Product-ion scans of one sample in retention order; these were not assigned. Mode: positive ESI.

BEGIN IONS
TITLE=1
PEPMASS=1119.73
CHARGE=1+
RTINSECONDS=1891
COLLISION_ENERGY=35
606.65 10
635.16 13
836.98 100
1073.37 47
1087.42 24
1101.23 49
END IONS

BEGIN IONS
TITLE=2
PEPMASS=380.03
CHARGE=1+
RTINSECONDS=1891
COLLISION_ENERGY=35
311.95 100
END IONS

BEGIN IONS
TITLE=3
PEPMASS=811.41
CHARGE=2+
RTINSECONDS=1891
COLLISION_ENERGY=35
308.34 3
421.26 2
439.12 3
456.12 4
538.34 3
626.34 2
665.78 13
666.53 13
680.06 75
680.97 15
722.63 21
723.46 4
727.68 5
728.55 4
736.36 80
736.99 100
738.07 4
780.03 3
788.21 33
789.00 6
793.32 12
794.15 5
801.32 2
802.03 8
994.48 5
995.57 4
1065.52 9
1066.60 7
1164.50 25
1165.55 14
1166.53 5
1221.60 10
1222.59 7
1223.63 4
END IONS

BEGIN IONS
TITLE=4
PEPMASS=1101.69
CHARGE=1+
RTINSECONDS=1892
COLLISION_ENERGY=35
339.13 7
372.21 3
391.25 4
485.28 18
486.25 8
504.09 5
536.32 2
598.23 4
607.25 9
632.36 3
637.37 2
647.34 32
665.28 100
745.28 4
834.05 4
891.43 5
892.37 6
970.32 7
988.41 4
1042.88 3
1043.54 16
1083.67 27
END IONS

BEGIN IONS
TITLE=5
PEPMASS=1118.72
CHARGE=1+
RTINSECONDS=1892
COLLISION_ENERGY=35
665.04 16
681.25 21
829.36 69
856.65 48
956.27 100
962.41 39
1098.08 19
END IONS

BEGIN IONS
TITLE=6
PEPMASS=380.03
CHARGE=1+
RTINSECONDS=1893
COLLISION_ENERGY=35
311.91 100
END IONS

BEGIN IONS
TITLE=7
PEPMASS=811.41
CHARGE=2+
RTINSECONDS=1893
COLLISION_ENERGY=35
308.31 3
456.33 2
666.08 10
679.86 21
680.49 32
681.49 2
722.44 4
723.10 12
727.77 3
728.61 2
736.65 100
737.47 21
787.78 8
788.51 15
789.50 2
793.43 6
794.18 3
801.78 4
994.52 4
1065.47 7
1066.58 4
1164.59 15
1165.56 10
1166.60 3
1221.48 6
1222.62 6
END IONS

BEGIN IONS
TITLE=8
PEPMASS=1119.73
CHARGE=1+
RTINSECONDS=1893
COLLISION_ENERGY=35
527.46 21
632.49 29
669.50 12
745.68 32
778.21 46
837.14 16
877.48 13
985.51 16
1004.90 18
1029.05 12
1070.30 100
1103.36 40
END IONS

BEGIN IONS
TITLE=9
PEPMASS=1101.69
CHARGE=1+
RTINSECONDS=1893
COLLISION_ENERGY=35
339.18 5
485.30 19
486.30 6
536.34 3
598.31 2
607.27 8
632.39 4
647.28 26
665.23 100
745.28 2
875.22 2
891.39 6
892.37 6
970.50 5
988.46 3
1043.56 18
1073.41 2
1083.61 30
END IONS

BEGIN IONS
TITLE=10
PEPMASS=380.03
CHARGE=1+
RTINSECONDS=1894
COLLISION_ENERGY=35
311.98 100
END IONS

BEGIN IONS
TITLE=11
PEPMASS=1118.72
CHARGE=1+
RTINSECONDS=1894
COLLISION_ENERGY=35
553.40 45
599.31 63
647.05 100
682.10 40
746.19 19
795.69 66
809.54 94
876.74 87
956.50 71
962.75 63
1061.46 39
1100.87 23
END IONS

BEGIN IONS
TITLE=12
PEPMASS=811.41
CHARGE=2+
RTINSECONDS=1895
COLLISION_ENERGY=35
308.22 2
456.24 2
665.80 7
666.49 9
680.13 49
681.05 7
722.38 6
723.09 9
727.70 4
728.62 3
736.60 100
737.46 20
780.25 2
788.16 19
789.06 5
793.24 10
793.95 4
801.80 6
994.51 4
995.50 2
1065.41 6
1066.45 5
1164.64 14
1165.62 12
1166.57 4
1221.64 7
1222.60 5
1223.54 2
END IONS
